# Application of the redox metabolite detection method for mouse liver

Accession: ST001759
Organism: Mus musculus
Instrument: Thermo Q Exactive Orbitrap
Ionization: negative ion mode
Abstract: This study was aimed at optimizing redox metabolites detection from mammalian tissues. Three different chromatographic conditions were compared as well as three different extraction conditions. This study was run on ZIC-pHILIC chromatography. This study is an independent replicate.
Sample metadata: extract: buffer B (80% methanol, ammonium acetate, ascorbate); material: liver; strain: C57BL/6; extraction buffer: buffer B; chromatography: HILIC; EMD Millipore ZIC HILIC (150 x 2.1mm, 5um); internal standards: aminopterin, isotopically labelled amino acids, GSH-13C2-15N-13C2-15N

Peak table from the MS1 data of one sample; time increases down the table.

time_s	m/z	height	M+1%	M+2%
599	270.932	3.1e4	-	-
599	139.077	2.8e4	-	-
599	364.991	2.6e4	-	-
599	445.052	2.6e4	-	-
599	116.983	2.4e4	-	-
600	598.037	5.3e4	-	-
600	437.162	4.2e4	-	-
600	595.023	2.9e4	-	-
600	460.993	2.1e4	-	-
600	245.971	1.4e5	12	-
600	211.001	1.2e5	-	-
600	381.045	8.8e4	-	-
600	394.965	8.2e4	-	-
600	209.030	6.1e4	-	-
600	214.971	5.6e4	-	-
600	497.198	5.3e4	-	-
600	483.182	4.6e4	-	-
600	319.044	4.2e4	-	-
600	274.980	4.1e4	-	-
600	248.946	4.0e4	-	-
600	408.967	3.3e4	-	-
600	348.034	3.3e4	-	-
600	800.074	3.2e4	-	-
600	127.040	2.8e4	-	-
600	444.943	2.6e4	-	-
600	391.029	2.6e4	-	-
600	527.102	2.3e4	-	-
600	173.118	2.2e4	-	-
600	158.994	2.2e4	-	-
600	141.019	2.1e4	-	-
600	114.936	2.1e4	-	-
600	465.193	2.0e4	-	-
601	620.022	5.7e4	-	-
601	553.047	2.9e4	-	-
602	80.965	1.3e5	-	-
602	448.005	1.0e5	16	-
602	273.038	9.1e4	-	-
602	466.003	6.5e4	35	-
602	341.005	6.1e4	-	-
602	517.024	6.0e4	-	-
602	555.011	4.5e4	-	-
602	336.071	2.8e4	-	-
602	140.035	2.7e4	-	-
602	642.003	2.4e4	-	-
602	160.962	2.3e4	-	-
602	138.980	2.2e4	-	-
602	259.022	2.2e4	-	-
602	364.053	2.1e4	-	-
602	463.969	2.1e4	-	-
604	515.056	4.5e4	-	-
605	99.009	1.3e5	-	-
605	337.056	5.2e4	-	-
605	303.536	5.2e4	-	-
605	164.955	2.6e4	-	-
605	469.987	2.2e4	-	-
605	494.047	2.1e4	-	-
606	280.023	9.4e4	13	-
606	647.066	7.5e4	30	-
607	203.068	1.4e5	-	-
607	401.007	1.2e5	6	-
607	111.020	8.4e4	-	-
607	185.057	6.5e4	-	-
607	286.060	4.7e4	-	-
607	493.027	4.6e4	-	-
607	105.936	4.2e4	-	-
607	227.997	4.1e4	-	-
607	150.020	3.9e4	-	-
607	247.049	3.5e4	-	-
607	231.051	3.1e4	-	-
607	225.049	2.8e4	-	-
607	172.025	2.7e4	-	-
607	478.983	2.7e4	-	-
607	251.004	2.6e4	-	-
607	163.113	2.3e4	-	-
607	750.063	2.2e4	-	-
608	303.035	1.1e5	-	-
608	230.022	3.6e4	-	-
608	400.969	3.1e4	-	-
609	428.027	1.4e5	12	-
609	168.991	1.2e5	-	-
609	366.993	7.9e4	-	-
609	644.026	3.9e4	-	-
609	123.009	3.6e4	-	-
609	246.968	3.4e4	-	-
609	390.982	3.3e4	-	-
609	210.029	3.1e4	-	-
609	213.143	2.4e4	-	-
609	323.009	2.4e4	-	-
609	186.038	2.1e4	-	-
610	650.041	7.1e4	20	-
610	509.082	3.4e4	-	-
610	378.987	2.8e4	-	-
610	613.143	2.2e4	-	-
611	174.052	5.6e4	-	-
611	258.038	5.2e4	-	-
611	328.059	2.1e4	-	-
613	286.060	9.4e4	-	-
613	239.140	3.4e4	-	-
613	340.126	2.7e4	-	-
613	672.022	2.6e4	-	-
